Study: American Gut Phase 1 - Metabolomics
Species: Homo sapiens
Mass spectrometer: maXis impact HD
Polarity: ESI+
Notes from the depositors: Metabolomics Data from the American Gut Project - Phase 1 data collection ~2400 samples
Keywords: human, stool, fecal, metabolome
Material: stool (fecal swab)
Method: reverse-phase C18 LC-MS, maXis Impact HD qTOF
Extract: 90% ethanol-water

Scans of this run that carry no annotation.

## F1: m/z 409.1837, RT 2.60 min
<mass>409.1871 407.1886 349.1834</mass>
<rel_int>9 100 12</rel_int>

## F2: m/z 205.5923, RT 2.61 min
<mass>204.0920 193.0611 189.0455 184.0804 183.0788 183.0469 181.0348 177.0359 174.0696 167.8044 166.0815 163.0319 161.0643 160.0364 152.0621 148.0588 145.0156 139.0504 133.1029 133.0762 131.0616 125.0512 118.9976 103.0399 89.0583 85.0214</mass>
<rel_int>6 6 20 6 100 5 21 4 10 6 5 24 99 4 4 16 19 23 4 5 4 8 5 4 5 6</rel_int>

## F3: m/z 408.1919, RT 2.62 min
<mass>408.1922 350.1857 349.1832</mass>
<rel_int>100 10 57</rel_int>

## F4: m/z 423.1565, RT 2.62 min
<mass>423.1567 421.1683 365.1471 364.1682 363.1619 321.1222 305.1572 277.0963 251.0797 233.0691 207.0538</mass>
<rel_int>95 100 2 3 19 5 2 3 5 5 6</rel_int>

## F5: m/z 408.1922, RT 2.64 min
<mass>408.1921 350.1865 349.1828</mass>
<rel_int>100 9 49</rel_int>

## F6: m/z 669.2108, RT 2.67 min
<mass>437.1336 401.1848 400.1896 399.1853 354.1796 353.1809 279.1480 273.0234 272.0323 271.0314 235.1159 207.1240 191.0892 158.0126 157.0130 156.0110 147.0651 116.0258 103.0379 89.0589</mass>
<rel_int>2 2 18 84 5 18 4 8 11 100 6 4 8 2 6 53 4 2 12 3</rel_int>

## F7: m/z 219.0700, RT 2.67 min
<mass>219.0699 207.0593 207.0361 205.0149 197.0523 195.0539 190.0672 181.0631 181.0398 179.0213 177.0471 170.0510 168.0549 168.0284 163.0275 161.0650 159.0470 155.0472 154.0260 148.0586 146.0398 144.0368 140.0257 139.0513 135.0491 126.0423 126.0202 84.0805</mass>
<rel_int>100 2 1 1 1 3 27 8 3 1 2 1 20 1 2 12 4 10 1 6 8 2 1 9 3 5 1 1</rel_int>

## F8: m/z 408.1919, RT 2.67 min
<mass>408.1924 350.1840 349.1833</mass>
<rel_int>100 7 50</rel_int>

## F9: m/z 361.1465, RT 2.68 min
<mass>361.1454 359.1604 343.1385 343.1106 342.1467 327.1554 312.0572 305.1591 301.0737 282.1608 281.1243 275.1109 265.0863 262.9745 256.1447 248.0997 247.1541 246.0477 244.1641 234.0086 220.1417 207.1211 200.1091 196.0525 156.0990 146.1143 125.0684 116.0679</mass>
<rel_int>100 2 3 2 2 2 2 5 3 2 2 2 2 3 2 3 2 3 3 2 2 2 2 3 3 2 2 2</rel_int>

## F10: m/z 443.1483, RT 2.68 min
<mass>443.1504 441.2353 441.1502 429.2329 428.2380 399.1981 399.1527 399.1211 386.1483 385.1430 383.1299 380.1865 341.2262 311.1438 311.0857 300.8912 271.0156 233.0623 220.0528 207.0461 205.1067 191.0585 183.0775 147.0643 133.0854 120.0755 103.0371 89.0639</mass>
<rel_int>100 4 5 3 4 4 3 2 12 41 3 4 3 3 2 2 2 3 2 3 3 3 3 5 3 3 6 3</rel_int>

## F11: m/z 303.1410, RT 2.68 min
<mass>303.1428 301.2037 301.1726 301.1129 293.0608 287.1147 286.0546 285.1259 281.0819 263.9086 247.0459 245.1315 230.0228 219.9541 219.1094 219.0713 211.0814 210.0854 202.0728 200.8948 173.0749 164.9611 145.1038 144.1391 137.1340 126.0901 125.0970 117.0668</mass>
<rel_int>100 10 5 7 12 5 6 8 6 6 6 16 6 4 6 20 5 5 6 10 8 9 6 7 5 5 4 6</rel_int>

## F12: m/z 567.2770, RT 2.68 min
<mass>567.2711 565.3177 565.2010 549.2687 547.2974 535.6586 523.2663 506.2648 498.6017 490.2843 482.2542 481.2675 479.2472 441.1480 437.2352 434.1609 370.0304 352.1261 329.1378 286.0814 271.0122 270.9855 215.1404 156.0171 111.0088 109.0060 107.0714 89.0588</mass>
<rel_int>100 10 14 19 12 9 13 10 13 12 10 21 16 9 30 10 11 11 12 15 10 12 12 13 9 10 10 30</rel_int>

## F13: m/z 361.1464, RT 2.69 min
<mass>361.1464 359.1726 359.1231 343.1447 327.1581 314.1226 306.8822 305.1651 297.2705 297.0520 290.0733 279.0522 270.0726 231.0819 229.0907 225.1022 208.1253 187.1397 185.1289 179.1736 160.0811 149.8455 134.1027 134.0873 129.1022 117.0744 111.0405 104.0434</mass>
<rel_int>100 4 2 2 2 3 2 3 3 2 2 2 2 2 2 2 3 2 2 2 3 2 2 2 2 3 2 2</rel_int>

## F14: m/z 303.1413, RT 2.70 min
<mass>303.1420 301.2268 292.1158 285.1208 284.1331 284.1008 274.9105 269.1504 258.9306 245.1588 245.1373 245.0393 237.0174 217.1044 200.9620 199.0226 197.0688 192.0502 187.0998 180.1043 171.0372 170.0591 167.0067 159.0985 154.8666 132.1007 132.0810 120.0748</mass>
<rel_int>100 9 7 10 9 7 7 9 6 7 13 6 9 8 6 6 7 7 7 7 6 7 8 7 7 6 13 9</rel_int>

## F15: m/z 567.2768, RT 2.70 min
<mass>567.2808 565.3231 564.3189 564.2088 527.0605 525.2687 515.5674 490.2860 437.2264 415.2577 378.9999 309.1931 259.0941 239.1056 225.0797 219.0975 218.1796 207.1167 197.0545 177.1106 175.0483 171.0375 153.0345 147.0431 133.0845 121.0974 115.9530 98.9842</mass>
<rel_int>100 29 64 17 14 18 18 14 24 62 15 14 13 14 14 13 20 13 13 15 13 13 18 16 31 17 19 13</rel_int>

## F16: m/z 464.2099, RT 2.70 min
<mass>464.2094 462.6962 462.3220 461.4231 461.3109 450.9162 449.1968 446.1959 421.1755 416.2494 407.1975 406.2039 390.0029 372.9306 350.1476 335.1367 257.1056 243.0811 235.0892 231.1081 207.0428 206.0780 204.1337 199.0962 193.0566 190.0904 133.0844 87.0403</mass>
<rel_int>100 4 8 4 21 4 7 4 4 7 7 16 6 6 5 5 5 5 4 4 5 5 6 5 4 7 4 10</rel_int>

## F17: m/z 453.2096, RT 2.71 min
<mass>453.2089 451.2132 451.1756 450.2639 450.1929 448.4319 447.0070 435.2020 395.2271 395.1089 394.2101 394.1038 393.2119 364.1975 363.1558 350.1834 335.0742 314.9917 307.0713 306.1588 275.1161 258.1342 255.0571 215.1001 200.0603 163.0260 108.0425 86.0949</mass>
<rel_int>100 20 7 1 1 1 1 1 1 1 1 1 4 1 1 1 1 1 1 1 1 1 1 1 1 1 1 1</rel_int>

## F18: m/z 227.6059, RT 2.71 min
<mass>226.0779 225.0655 207.0530 206.0945 205.0901 204.8834 196.0866 189.0436 187.8547 184.0807 183.0788 182.0681 181.0367 178.0858 177.0421 174.0716 163.0278 161.0646 157.0162 152.0609 148.0600 145.0152 143.0051 139.0521 126.0427 119.0014 100.9904 89.0589</mass>
<rel_int>5 18 46 6 100 4 6 26 4 10 62 4 16 4 5 15 33 37 5 7 13 19 6 19 10 7 8 5</rel_int>

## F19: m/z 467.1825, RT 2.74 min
<mass>467.1833 465.1940 409.1774 408.1926 407.1880 365.1487 349.1834 321.1249 277.0957 251.0797 233.0699 207.0538 163.0280 145.0165</mass>
<rel_int>100 91 2 2 18 3 6 2 4 4 4 6 2 2</rel_int>

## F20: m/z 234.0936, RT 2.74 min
<mass>234.0931 221.0697 212.0798 207.0529 205.0910 203.0758 196.0867 190.0682 189.0423 183.0784 181.0643 181.0372 177.0424 174.0709 168.0555 163.0275 161.0650 161.0124 159.0488 155.0464 152.0582 151.0255 148.0581 147.0383 146.0419 145.0153 139.0519 126.0426</mass>
<rel_int>100 2 3 3 19 1 2 1 2 16 1 1 1 4 5 1 19 1 2 2 2 1 5 1 5 2 7 3</rel_int>

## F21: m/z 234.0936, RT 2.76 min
<mass>234.0942 212.0829 207.0556 205.0902 205.0428 203.0762 196.0811 195.0553 190.0675 189.0444 184.0827 183.0782 174.0730 168.0554 163.0273 161.0646 159.0492 155.0498 152.0583 148.0562 147.0622 147.0394 146.0408 145.0145 140.0522 139.0509 138.0543 126.0445</mass>
<rel_int>100 3 6 19 2 1 2 1 2 2 2 27 9 3 3 22 2 3 6 4 1 2 4 2 2 8 2 3</rel_int>

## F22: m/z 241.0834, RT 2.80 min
<mass>241.0833 238.0318 218.0864 217.0848 212.0779 203.0776 195.0514 194.0967 191.0677 190.0660 184.0508 183.0721 181.0634 180.2125 168.0544 161.0641 155.0460 152.0578 151.0291 149.0954 148.0547 148.0410 146.0430 139.0498 131.0938 117.0374 100.0264 88.9894</mass>
<rel_int>100 2 2 2 24 8 4 2 3 14 2 4 12 2 21 16 7 2 2 2 3 4 8 12 2 2 2 2</rel_int>

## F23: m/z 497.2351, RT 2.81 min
<mass>497.2373 495.2411 438.2369 437.2344</mass>
<rel_int>36 100 4 14</rel_int>

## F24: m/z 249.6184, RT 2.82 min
<mass>243.7412 233.0676 229.1052 227.1044 225.0626 218.0952 207.0530 205.0925 197.0756 196.0818 190.0466 189.0441 183.0781 181.0354 174.0750 163.0260 161.0640 160.0566 153.0591 152.0623 145.0154 143.0028 140.0576 139.0531 120.1251 117.1391</mass>
<rel_int>7 35 6 100 18 8 90 80 5 10 7 37 44 15 5 41 65 11 5 5 13 6 5 12 6 8</rel_int>

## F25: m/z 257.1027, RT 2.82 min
<mass>249.0416 235.0881 231.0343 227.1006 225.0642 212.0822 207.0550 205.0885 205.0203 204.0711 203.0742 203.0527 183.0763 182.0628 181.0606 177.0617 174.0742 168.0523 163.0293 161.0627 160.0378 148.0402 147.0368 146.0400 139.0541 138.0326 133.0230 116.9629</mass>
<rel_int>68 24 26 54 26 32 19 66 55 50 43 19 64 52 31 23 87 50 28 76 20 57 100 52 75 49 35 22</rel_int>

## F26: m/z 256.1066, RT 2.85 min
<mass>256.1064 251.0821 234.0921 233.0686 227.1060 225.0885 225.0688 212.0811 207.0540 205.0914 203.0772 196.0812 190.0661 183.0778 181.0634 181.0366 177.0448 174.0746 168.0537 163.0271 161.0640 159.0348 155.0464 152.0616 148.0595 146.0424 145.0151 139.0523</mass>
<rel_int>100 7 5 5 8 4 3 2 7 16 6 5 2 17 4 4 2 7 11 6 12 3 6 4 2 6 3 9</rel_int>

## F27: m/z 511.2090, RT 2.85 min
<mass>511.2139 509.2204 452.2179 451.2148 393.2095</mass>
<rel_int>12 100 3 16 5</rel_int>

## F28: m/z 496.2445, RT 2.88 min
<mass>496.2454 438.2390 437.2362</mass>
<rel_int>100 10 55</rel_int>

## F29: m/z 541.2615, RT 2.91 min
<mass>541.2660 539.2671 482.2651 481.2610</mass>
<rel_int>11 100 3 12</rel_int>

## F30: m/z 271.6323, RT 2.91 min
<mass>252.0801 251.0802 249.1179 249.0818 240.1125 233.0662 231.0575 227.1059 225.0578 218.1005 207.0547 205.0935 196.0817 189.0442 183.0771 181.0382 174.0736 173.0700 163.0275 161.0648 152.0605 148.0562 145.0166 141.0321 139.0521 136.8740 103.0396 89.0562</mass>
<rel_int>5 40 100 6 4 23 4 14 8 8 34 5 9 17 14 21 10 4 18 28 4 5 14 4 6 4 4 4</rel_int>
